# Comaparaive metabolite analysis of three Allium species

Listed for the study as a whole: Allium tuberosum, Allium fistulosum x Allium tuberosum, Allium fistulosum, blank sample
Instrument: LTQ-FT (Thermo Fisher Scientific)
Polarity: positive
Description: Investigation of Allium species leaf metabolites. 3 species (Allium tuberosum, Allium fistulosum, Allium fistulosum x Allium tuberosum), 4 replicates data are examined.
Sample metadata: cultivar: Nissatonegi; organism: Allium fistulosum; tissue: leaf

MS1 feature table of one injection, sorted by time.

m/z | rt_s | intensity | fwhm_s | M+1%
810.935 | 1413 | 3.4e4 | 19 | -
223.015 | 1413 | 1.3e4 | 15 | -
378.025 | 1415 | 1.9e4 | 12 | -
626.258 | 1419 | 6.6e4 | 8 | -
1037.553 | 1419 | 4.8e4 | 12 | -
385.044 | 1421 | 2.9e4 | 8 | -
463.130 | 1421 | 1.3e4 | 25 | -
463.086 | 1423 | 5.8e4 | 13 | -
223.064 | 1423 | 1.8e4 | 12 | -
378.029 | 1423 | 1.7e4 | 41 | -
1031.545 | 1425 | 8.5e4 | 7 | -
885.487 | 1425 | 8.4e4 | 11 | 51
647.264 | 1425 | 8.0e4 | 9 | -
706.781 | 1425 | 5.7e4 | 9 | 109
739.428 | 1425 | 5.0e4 | 11 | -
611.168 | 1425 | 1.9e4 | 52 | -
142.097 | 1428 | 5.5e4 | 47 | -
625.281 | 1428 | 5.0e4 | 9 | -
236.184 | 1428 | 4.1e4 | 36 | -
811.388 | 1428 | 1.3e4 | 18 | -
609.291 | 1430 | 8.5e4 | 34 | -
241.074 | 1430 | 8.3e4 | 19 | -
810.903 | 1430 | 5.6e4 | 40 | -
504.097 | 1430 | 5.5e4 | 9 | -
855.302 | 1430 | 3.4e4 | 13 | -
535.102 | 1430 | 3.2e4 | 13 | -
634.142 | 1432 | 8.9e4 | 11 | -
537.149 | 1432 | 3.1e4 | 143 | -
604.039 | 1434 | 3.8e4 | 9 | -
599.049 | 1434 | 3.1e4 | 11 | -
664.099 | 1434 | 2.2e4 | 11 | -
554.176 | 1434 | 2.1e4 | 43 | -
1005.251 | 1436 | 7.6e4 | 9 | -
632.126 | 1436 | 5.5e4 | 13 | -
463.072 | 1436 | 2.6e4 | 16 | -
625.259 | 1441 | 3.8e4 | 8 | -
610.303 | 1441 | 2.0e4 | 18 | -
885.488 | 1443 | 8.8e4 | 12 | -
350.218 | 1443 | 6.8e4 | 19 | -
142.098 | 1443 | 6.2e4 | 8 | -
1179.541 | 1443 | 6.0e4 | 8 | -
249.206 | 1443 | 4.3e4 | 48 | -
221.067 | 1443 | 3.9e4 | 15 | -
1194.634 | 1443 | 3.3e4 | 14 | -
1105.044 | 1445 | 9.6e4 | 8 | -
1113.092 | 1445 | 6.8e4 | 6 | -
1033.613 | 1445 | 3.2e4 | 7 | -
195.088 | 1445 | 2.5e4 | 45 | -
433.116 | 1445 | 2.2e4 | 14 | -
1180.436 | 1445 | 1.7e4 | 14 | -
1149.483 | 1447 | 9.3e4 | 9 | 59
572.745 | 1447 | 9.1e4 | 9 | -
718.334 | 1447 | 6.2e4 | 7 | -
1066.554 | 1447 | 4.6e4 | 7 | -
224.186 | 1447 | 2.6e4 | 30 | -
1032.352 | 1449 | 2.5e4 | 18 | -
1030.856 | 1453 | 7.0e4 | 8 | -
977.279 | 1455 | 3.6e4 | 10 | -
1002.179 | 1455 | 1.9e4 | 8 | -
266.233 | 1457 | 4.7e4 | 170 | -
545.233 | 1459 | 7.6e4 | 14 | 59
565.737 | 1459 | 6.9e4 | 10 | 48
376.033 | 1459 | 4.4e4 | 24 | -
557.761 | 1459 | 3.6e4 | 10 | -
534.099 | 1459 | 3.0e4 | 8 | -
195.088 | 1459 | 3.0e4 | 16 | -
378.029 | 1459 | 2.4e4 | 30 | -
208.082 | 1459 | 2.3e4 | 54 | -
242.074 | 1459 | 2.1e4 | 35 | -
190.071 | 1459 | 2.0e4 | 54 | -
560.239 | 1461 | 9.9e4 | 8 | 39
1135.468 | 1461 | 9.0e4 | 12 | 72
1033.038 | 1461 | 7.0e4 | 8 | -
306.999 | 1461 | 6.1e4 | 108 | -
377.041 | 1461 | 5.2e4 | 115 | -
610.275 | 1461 | 4.3e4 | 14 | -
182.985 | 1461 | 2.1e4 | 8 | -
282.101 | 1463 | 4.7e4 | 97 | -
885.465 | 1465 | 6.5e4 | 10 | 55
243.071 | 1465 | 1.7e4 | 28 | -
457.207 | 1467 | 6.0e4 | 11 | -
1038.350 | 1467 | 4.5e4 | 11 | 51
534.115 | 1467 | 3.8e4 | 14 | -
534.123 | 1467 | 2.1e4 | 16 | -
544.120 | 1469 | 4.3e4 | 11 | -
1007.288 | 1469 | 3.8e4 | 15 | -
632.126 | 1469 | 3.3e4 | 8 | -
1022.280 | 1471 | 3.5e4 | 11 | -
376.043 | 1471 | 3.0e4 | 36 | -
544.139 | 1471 | 1.4e4 | 32 | -
1224.211 | 1473 | 3.0e4 | 13 | -
302.020 | 1473 | 2.8e4 | 157 | -
333.104 | 1475 | 2.8e4 | 96 | -
378.029 | 1475 | 1.5e4 | 30 | -
801.188 | 1477 | 4.6e4 | 8 | -
810.382 | 1477 | 3.6e4 | 26 | -
920.522 | 1479 | 9.1e4 | 10 | 38
499.724 | 1479 | 7.3e4 | 8 | -
1003.419 | 1479 | 4.6e4 | 10 | -
241.075 | 1481 | 7.3e4 | 15 | -
142.097 | 1481 | 4.0e4 | 31 | -
460.034 | 1481 | 1.9e4 | 70 | -
811.372 | 1483 | 1.5e4 | 30 | -
294.264 | 1483 | 1.4e4 | 18 | -
349.186 | 1485 | 4.1e4 | 7 | -
463.130 | 1487 | 1.5e4 | 19 | -
818.411 | 1489 | 2.0e4 | 36 | -
609.241 | 1491 | 1.4e4 | 31 | -
239.212 | 1491 | 1.3e4 | 21 | -
676.166 | 1492 | 3.8e4 | 21 | -
544.061 | 1492 | 3.2e4 | 12 | -
386.016 | 1494 | 6.8e4 | 12 | -
875.260 | 1494 | 3.9e4 | 10 | -
1103.703 | 1494 | 1.9e4 | 98 | -
315.094 | 1498 | 3.9e4 | 8 | -
1047.537 | 1498 | 3.4e4 | 12 | 57
810.933 | 1500 | 4.1e4 | 80 | -
249.206 | 1500 | 3.5e4 | 51 | -
391.284 | 1500 | 2.4e4 | 103 | -
387.014 | 1500 | 1.9e4 | 61 | -
474.233 | 1504 | 8.9e4 | 11 | 21
511.126 | 1504 | 3.0e4 | 8 | -
578.310 | 1506 | 2.0e4 | 45 | 49
812.419 | 1506 | 1.6e4 | 34 | -
382.029 | 1506 | 1.2e4 | 21 | -
243.071 | 1508 | 1.7e4 | 17 | -
558.919 | 1510 | 2.3e4 | 9 | -
811.379 | 1510 | 1.8e4 | 103 | -
222.016 | 1510 | 1.8e4 | 25 | -
875.261 | 1512 | 2.4e4 | 9 | -
428.041 | 1512 | 1.6e4 | 24 | -
242.077 | 1512 | 1.3e4 | 28 | -
544.127 | 1514 | 7.4e4 | 15 | -
885.484 | 1514 | 4.0e4 | 9 | -
829.183 | 1514 | 3.5e4 | 9 | -
554.169 | 1514 | 3.5e4 | 9 | -
470.357 | 1514 | 2.3e4 | 55 | -
431.080 | 1514 | 2.1e4 | 51 | -
377.041 | 1515 | 4.5e4 | 8 | 33
621.980 | 1515 | 3.0e4 | 7 | -
357.061 | 1519 | 7.1e4 | 54 | -
427.042 | 1519 | 5.4e4 | 87 | -
558.585 | 1519 | 2.4e4 | 41 | -
696.069 | 1519 | 1.6e4 | 12 | -
635.145 | 1520 | 2.3e4 | 35 | -
724.045 | 1522 | 4.1e4 | 19 | -
208.082 | 1522 | 2.3e4 | 47 | -
380.014 | 1522 | 1.8e4 | 17 | -
566.088 | 1522 | 1.7e4 | 10 | -
386.015 | 1524 | 8.8e4 | 34 | -
432.020 | 1524 | 1.8e4 | 24 | -
634.141 | 1525 | 1.0e5 | 39 | -
757.197 | 1525 | 4.4e4 | 10 | -
249.206 | 1525 | 4.2e4 | 14 | -
636.137 | 1525 | 2.6e4 | 28 | -
664.097 | 1525 | 2.5e4 | 13 | -
787.208 | 1525 | 2.0e4 | 10 | -
190.071 | 1525 | 1.8e4 | 22 | -
1051.568 | 1527 | 3.8e4 | 7 | -
236.184 | 1527 | 3.3e4 | 24 | -
810.844 | 1527 | 1.4e4 | 42 | -
182.985 | 1529 | 1.6e4 | 31 | -
387.015 | 1529 | 1.3e4 | 12 | -
316.092 | 1530 | 2.4e4 | 7 | -
1031.540 | 1532 | 4.2e4 | 10 | -
1296.592 | 1532 | 2.7e4 | 5 | -
638.151 | 1532 | 2.6e4 | 11 | -
514.137 | 1534 | 2.7e4 | 7 | -
242.074 | 1536 | 2.7e4 | 47 | -
309.998 | 1536 | 1.3e4 | 12 | -
782.087 | 1537 | 2.9e4 | 11 | -
198.185 | 1537 | 1.7e4 | 17 | -
142.097 | 1539 | 4.7e4 | 16 | -
576.154 | 1541 | 2.6e4 | 13 | -
436.218 | 1543 | 8.9e4 | 10 | 23
473.110 | 1543 | 7.0e4 | 10 | -
419.191 | 1543 | 6.4e4 | 10 | -
1080.240 | 1543 | 4.5e4 | 10 | -
195.088 | 1543 | 2.3e4 | 61 | -
541.281 | 1543 | 1.7e4 | 13 | -
567.096 | 1545 | 4.7e4 | 17 | 73
545.131 | 1545 | 4.2e4 | 21 | -
1080.302 | 1545 | 2.7e4 | 8 | -
1133.183 | 1545 | 2.5e4 | 8 | -
554.176 | 1545 | 1.8e4 | 36 | -
1035.574 | 1547 | 9.2e4 | 8 | -
546.123 | 1547 | 3.6e4 | 16 | -
308.000 | 1547 | 1.3e4 | 38 | -
241.075 | 1551 | 1.0e5 | 11 | -
602.614 | 1553 | 4.7e4 | 13 | -
1163.195 | 1553 | 3.8e4 | 11 | -
1109.207 | 1553 | 3.4e4 | 11 | -
1136.736 | 1555 | 3.1e4 | 11 | -
582.101 | 1558 | 4.4e4 | 13 | -
1109.311 | 1560 | 5.6e4 | 19 | -
227.983 | 1560 | 1.7e4 | 42 | -
223.063 | 1562 | 2.5e4 | 10 | -
810.344 | 1562 | 1.3e4 | 52 | -
487.177 | 1566 | 8.1e4 | 8 | -
854.402 | 1566 | 8.0e4 | 8 | 35
1139.253 | 1566 | 6.7e4 | 12 | 63
638.151 | 1566 | 6.3e4 | 8 | -
514.137 | 1566 | 5.6e4 | 12 | -
1027.465 | 1566 | 5.4e4 | 10 | -
142.097 | 1566 | 4.9e4 | 24 | -
1019.507 | 1566 | 4.6e4 | 8 | 95
519.116 | 1566 | 3.5e4 | 10 | -
712.169 | 1566 | 2.9e4 | 8 | -
499.058 | 1568 | 5.2e4 | 16 | -
249.206 | 1568 | 3.6e4 | 14 | -
243.071 | 1568 | 2.4e4 | 58 | -
807.345 | 1571 | 7.2e4 | 8 | -
221.066 | 1571 | 4.5e4 | 14 | -
264.090 | 1571 | 1.7e4 | 51 | -
811.384 | 1571 | 1.5e4 | 37 | -
224.012 | 1574 | 8.2e4 | 20 | -
266.232 | 1575 | 4.1e4 | 113 | -
608.071 | 1575 | 2.6e4 | 28 | -
435.186 | 1577 | 4.5e4 | 10 | -
389.040 | 1577 | 2.9e4 | 8 | -
818.413 | 1577 | 2.6e4 | 14 | -
558.920 | 1577 | 2.2e4 | 10 | -
309.998 | 1577 | 1.6e4 | 48 | -
242.077 | 1579 | 1.6e4 | 44 | -
541.281 | 1581 | 2.3e4 | 35 | -
203.056 | 1581 | 2.1e4 | 15 | -
1133.183 | 1581 | 2.0e4 | 10 | -
382.029 | 1581 | 1.8e4 | 56 | -
308.000 | 1581 | 1.3e4 | 29 | -
282.101 | 1583 | 5.7e4 | 21 | -
1079.233 | 1583 | 2.3e4 | 15 | -
362.017 | 1583 | 2.1e4 | 15 | -
317.090 | 1583 | 1.6e4 | 16 | -
296.015 | 1585 | 7.0e4 | 8 | -
810.433 | 1585 | 5.2e4 | 214 | 79
1103.702 | 1585 | 2.2e4 | 23 | -
316.093 | 1585 | 1.8e4 | 16 | -
812.420 | 1587 | 2.8e4 | 42 | -
578.311 | 1587 | 2.0e4 | 21 | -
1153.060 | 1589 | 5.7e4 | 18 | -
337.042 | 1589 | 5.4e4 | 14 | -
142.097 | 1589 | 4.9e4 | 43 | -
342.020 | 1589 | 4.1e4 | 16 | -
227.983 | 1589 | 1.4e4 | 20 | -
810.844 | 1589 | 1.4e4 | 9 | -
1427.591 | 1591 | 6.1e4 | 12 | -
249.206 | 1591 | 3.8e4 | 36 | -
1152.858 | 1591 | 3.8e4 | 10 | 99
223.064 | 1591 | 2.6e4 | 10 | -
300.994 | 1591 | 2.2e4 | 7 | -
294.264 | 1591 | 1.5e4 | 10 | -
610.305 | 1591 | 1.5e4 | 135 | -
369.013 | 1592 | 8.7e4 | 22 | -
1153.259 | 1592 | 8.4e4 | 14 | -
810.400 | 1592 | 6.9e4 | 245 | -
807.329 | 1592 | 5.8e4 | 9 | -
394.361 | 1592 | 2.0e4 | 12 | -
1153.460 | 1594 | 5.5e4 | 12 | -
861.264 | 1594 | 5.2e4 | 9 | -
463.959 | 1594 | 4.1e4 | 22 | -
1153.661 | 1594 | 3.3e4 | 14 | -
371.029 | 1594 | 3.3e4 | 10 | -
810.381 | 1594 | 3.3e4 | 20 | -
1022.787 | 1594 | 2.6e4 | 7 | -
242.074 | 1594 | 2.3e4 | 12 | -
554.175 | 1596 | 1.4e4 | 9 | -
811.375 | 1596 | 1.4e4 | 36 | -
386.040 | 1598 | 4.4e4 | 22 | -
578.095 | 1598 | 3.0e4 | 35 | -
509.964 | 1598 | 3.0e4 | 10 | -
241.071 | 1598 | 1.5e4 | 41 | -
389.039 | 1598 | 1.4e4 | 19 | -
1427.845 | 1601 | 6.3e4 | 25 | 109
1142.678 | 1601 | 5.1e4 | 15 | -
1423.538 | 1601 | 3.2e4 | 11 | 114
1149.895 | 1601 | 2.2e4 | 13 | -
1139.276 | 1604 | 9.6e4 | 13 | -
1428.099 | 1604 | 7.5e4 | 15 | -
1139.076 | 1604 | 7.1e4 | 15 | -
1139.677 | 1604 | 6.9e4 | 15 | -
499.058 | 1604 | 5.9e4 | 25 | -
1142.884 | 1604 | 4.7e4 | 9 | -
540.947 | 1604 | 4.5e4 | 95 | -
1138.875 | 1604 | 4.4e4 | 13 | 66
967.538 | 1604 | 4.3e4 | 13 | -
1142.278 | 1604 | 3.9e4 | 21 | -
1437.330 | 1604 | 3.7e4 | 9 | -
1142.477 | 1604 | 3.7e4 | 21 | -
1085.426 | 1604 | 3.7e4 | 11 | -
1437.073 | 1604 | 3.5e4 | 11 | -
1160.643 | 1604 | 3.2e4 | 11 | -
1342.801 | 1604 | 3.1e4 | 9 | -
1149.257 | 1604 | 2.2e4 | 11 | -
283.100 | 1604 | 1.9e4 | 15 | -
558.919 | 1604 | 1.7e4 | 11 | -
1139.477 | 1606 | 8.7e4 | 13 | -
1149.459 | 1606 | 7.7e4 | 13 | -
282.101 | 1606 | 6.8e4 | 52 | -
1085.225 | 1606 | 5.5e4 | 15 | -
967.705 | 1606 | 4.9e4 | 9 | -
1084.823 | 1606 | 4.8e4 | 11 | -
1203.895 | 1606 | 4.8e4 | 9 | -
1085.023 | 1606 | 4.7e4 | 9 | -
1149.824 | 1606 | 4.5e4 | 15 | -
1423.091 | 1606 | 4.3e4 | 11 | -
949.565 | 1606 | 4.1e4 | 9 | -
1428.602 | 1606 | 3.7e4 | 17 | -
1342.552 | 1606 | 2.9e4 | 13 | 122
1149.624 | 1606 | 2.3e4 | 15 | -
1139.440 | 1606 | 2.3e4 | 9 | -
1423.283 | 1606 | 2.2e4 | 13 | 197
224.012 | 1608 | 1.0e5 | 44 | -
1203.292 | 1608 | 5.0e4 | 11 | -
242.074 | 1608 | 3.0e4 | 79 | -
431.080 | 1608 | 2.2e4 | 15 | -
611.168 | 1608 | 1.9e4 | 62 | -
598.051 | 1610 | 8.8e4 | 12 | -
308.000 | 1610 | 1.5e4 | 17 | -
142.098 | 1612 | 4.0e4 | 12 | -
223.064 | 1612 | 3.3e4 | 48 | -
609.310 | 1614 | 1.7e4 | 44 | -
241.070 | 1614 | 1.5e4 | 102 | -
609.239 | 1614 | 1.2e4 | 46 | -
807.344 | 1616 | 7.3e4 | 11 | 53
142.097 | 1616 | 3.7e4 | 9 | -
514.137 | 1616 | 2.4e4 | 9 | -
380.036 | 1616 | 1.4e4 | 58 | -
577.103 | 1620 | 2.2e4 | 15 | -
378.029 | 1620 | 1.6e4 | 86 | -
540.612 | 1622 | 5.9e4 | 154 | -
490.088 | 1622 | 4.7e4 | 7 | -
142.097 | 1622 | 4.0e4 | 25 | -
628.194 | 1622 | 2.4e4 | 61 | -
419.191 | 1622 | 2.2e4 | 13 | -
380.022 | 1622 | 1.7e4 | 30 | -
534.052 | 1623 | 3.0e4 | 50 | -
516.084 | 1623 | 2.0e4 | 25 | -
224.012 | 1625 | 7.7e4 | 7 | -
470.357 | 1625 | 1.8e4 | 23 | -
499.058 | 1627 | 5.7e4 | 18 | -
537.149 | 1627 | 2.5e4 | 43 | -
389.040 | 1629 | 2.8e4 | 8 | -
382.029 | 1629 | 1.8e4 | 64 | -
486.085 | 1630 | 8.5e4 | 12 | -
501.054 | 1632 | 1.6e4 | 10 | -
302.020 | 1632 | 1.2e4 | 17 | -
303.057 | 1641 | 2.4e4 | 9 | -
608.125 | 1641 | 1.4e4 | 27 | -
301.042 | 1643 | 7.1e4 | 9 | -
316.096 | 1643 | 1.3e4 | 21 | -
893.344 | 1644 | 4.6e4 | 9 | 41
1495.655 | 1644 | 1.8e4 | 11 | -
611.167 | 1646 | 1.4e4 | 16 | -
224.012 | 1648 | 8.1e4 | 16 | -
227.983 | 1648 | 1.7e4 | 88 | -
266.232 | 1650 | 4.8e4 | 67 | -
242.077 | 1650 | 1.2e4 | 14 | -
917.270 | 1651 | 4.3e4 | 7 | -
818.914 | 1653 | 1.6e4 | 27 | -
558.585 | 1655 | 3.3e4 | 44 | -
379.038 | 1657 | 7.3e4 | 404 | -
541.281 | 1657 | 2.7e4 | 111 | -
531.030 | 1659 | 2.5e4 | 30 | -
142.097 | 1660 | 4.6e4 | 25 | -
1151.284 | 1660 | 2.6e4 | 9 | -
224.186 | 1660 | 2.2e4 | 14 | -
463.130 | 1660 | 1.8e4 | 25 | -
390.111 | 1660 | 1.5e4 | 29 | -
382.029 | 1662 | 1.8e4 | 20 | -
411.060 | 1664 | 3.9e4 | 11 | -
470.357 | 1664 | 1.9e4 | 16 | -
610.258 | 1666 | 1.5e4 | 9 | -
204.051 | 1668 | 1.4e4 | 7 | -
315.094 | 1673 | 1.0e5 | 11 | -
789.333 | 1675 | 6.8e4 | 9 | -
203.056 | 1675 | 6.4e4 | 9 | -
812.421 | 1675 | 1.7e4 | 18 | -
199.536 | 1677 | 2.2e4 | 12 | -
362.018 | 1679 | 8.3e4 | 13 | -
495.044 | 1679 | 5.8e4 | 8 | -
357.039 | 1679 | 4.9e4 | 12 | -
514.044 | 1679 | 2.3e4 | 8 | -
309.997 | 1679 | 1.6e4 | 55 | -
610.304 | 1679 | 1.5e4 | 116 | -
316.012 | 1681 | 3.4e4 | 8 | -
221.063 | 1681 | 1.8e4 | 15 | -
380.036 | 1681 | 1.5e4 | 24 | -
203.056 | 1683 | 9.9e4 | 15 | -
301.042 | 1683 | 5.2e4 | 19 | -
142.097 | 1683 | 3.1e4 | 19 | -
609.074 | 1683 | 1.9e4 | 19 | -
224.012 | 1686 | 8.9e4 | 44 | -
411.060 | 1686 | 3.3e4 | 15 | -
315.087 | 1686 | 1.2e4 | 40 | -
609.260 | 1688 | 5.3e4 | 79 | -
142.097 | 1688 | 3.3e4 | 9 | -
382.029 | 1688 | 1.8e4 | 47 | -
1103.604 | 1692 | 5.8e4 | 20 | -
799.208 | 1693 | 5.1e4 | 7 | -
419.190 | 1693 | 2.4e4 | 24 | -
